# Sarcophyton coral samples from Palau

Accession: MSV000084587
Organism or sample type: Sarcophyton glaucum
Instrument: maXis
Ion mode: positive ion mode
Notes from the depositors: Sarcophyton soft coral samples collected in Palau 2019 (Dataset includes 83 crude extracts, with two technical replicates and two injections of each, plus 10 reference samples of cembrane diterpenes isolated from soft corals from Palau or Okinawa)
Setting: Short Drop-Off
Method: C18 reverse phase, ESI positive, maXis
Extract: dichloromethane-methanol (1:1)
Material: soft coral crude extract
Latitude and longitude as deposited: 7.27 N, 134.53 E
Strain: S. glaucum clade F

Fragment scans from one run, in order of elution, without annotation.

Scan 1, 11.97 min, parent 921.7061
310.270 (Intensität 2),
625.225 (Intensität 9),
626.224 (Intensität 4),
627.230 (Intensität 4),
643.229 (Intensität 2),
644.235 (Intensität 2),
645.236 (Intensität 2),
646.231 (Intensität 2),
919.662 (Intensität 2),
921.708 (Intensität 100)

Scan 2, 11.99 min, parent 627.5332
84.994 (Intensität 4),
219.079 (Intensität 4),
224.111 (Intensität 5),
323.184 (Intensität 2),
325.199 (Intensität 4),
607.620 (Intensität 2),
624.531 (Intensität 4),
625.308 (Intensität 7),
625.520 (Intensität 4),
627.532 (Intensität 100)

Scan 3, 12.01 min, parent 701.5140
293.123 (Intensität 100),
294.126 (Intensität 13),
701.513 (Intensität 92)

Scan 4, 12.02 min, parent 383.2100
169.027 (Intensität 7),
193.062 (Intensität 8),
209.059 (Intensität 12),
237.092 (Intensität 7),
323.186 (Intensität 12),
325.205 (Intensität 11),
341.201 (Intensität 15),
342.207 (Intensität 7),
381.180 (Intensität 12),
383.213 (Intensität 100)

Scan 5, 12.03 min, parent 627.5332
84.994 (Intensität 2),
219.081 (Intensität 3),
224.108 (Intensität 2),
325.199 (Intensität 2),
599.533 (Intensität 2),
606.622 (Intensität 2),
624.530 (Intensität 3),
625.319 (Intensität 2),
625.526 (Intensität 2),
627.533 (Intensität 100)

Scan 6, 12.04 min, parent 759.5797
97.071 (Intensität 3),
161.109 (Intensität 2),
184.052 (Intensität 2),
409.375 (Intensität 2),
535.317 (Intensität 2),
647.451 (Intensität 17),
648.455 (Intensität 5),
756.615 (Intensität 3),
757.586 (Intensität 5),
759.579 (Intensität 100)

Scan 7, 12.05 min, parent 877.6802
197.062 (Intensität 1),
207.981 (Intensität 1),
224.182 (Intensität 1),
536.234 (Intensität 1),
811.461 (Intensität 4),
812.472 (Intensität 2),
874.614 (Intensität 2),
874.754 (Intensität 1),
875.643 (Intensität 2),
877.680 (Intensität 100)

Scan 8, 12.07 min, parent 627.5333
123.013 (Intensität 1),
295.108 (Intensität 1),
297.193 (Intensität 1),
325.202 (Intensität 1),
599.539 (Intensität 1),
606.617 (Intensität 1),
624.533 (Intensität 1),
625.303 (Intensität 2),
625.530 (Intensität 1),
627.534 (Intensität 100)

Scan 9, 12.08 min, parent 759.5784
161.109 (Intensität 3),
184.051 (Intensität 2),
255.195 (Intensität 3),
535.325 (Intensität 3),
647.451 (Intensität 11),
648.456 (Intensität 5),
756.567 (Intensität 2),
757.404 (Intensität 2),
757.600 (Intensität 6),
759.578 (Intensität 100)

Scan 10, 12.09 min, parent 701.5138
293.123 (Intensität 100),
294.127 (Intensität 16),
701.513 (Intensität 77)

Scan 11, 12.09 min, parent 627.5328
84.994 (Intensität 2),
158.939 (Intensität 1),
195.079 (Intensität 1),
226.941 (Intensität 1),
325.201 (Intensität 2),
599.535 (Intensität 1),
624.536 (Intensität 2),
625.305 (Intensität 2),
625.545 (Intensität 2),
627.532 (Intensität 100)

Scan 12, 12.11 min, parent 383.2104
159.094 (Intensität 7),
195.080 (Intensität 9),
209.058 (Intensität 15),
237.094 (Intensität 12),
323.188 (Intensität 25),
324.192 (Intensität 9),
325.199 (Intensität 20),
341.197 (Intensität 10),
381.183 (Intensität 10),
383.210 (Intensität 100)
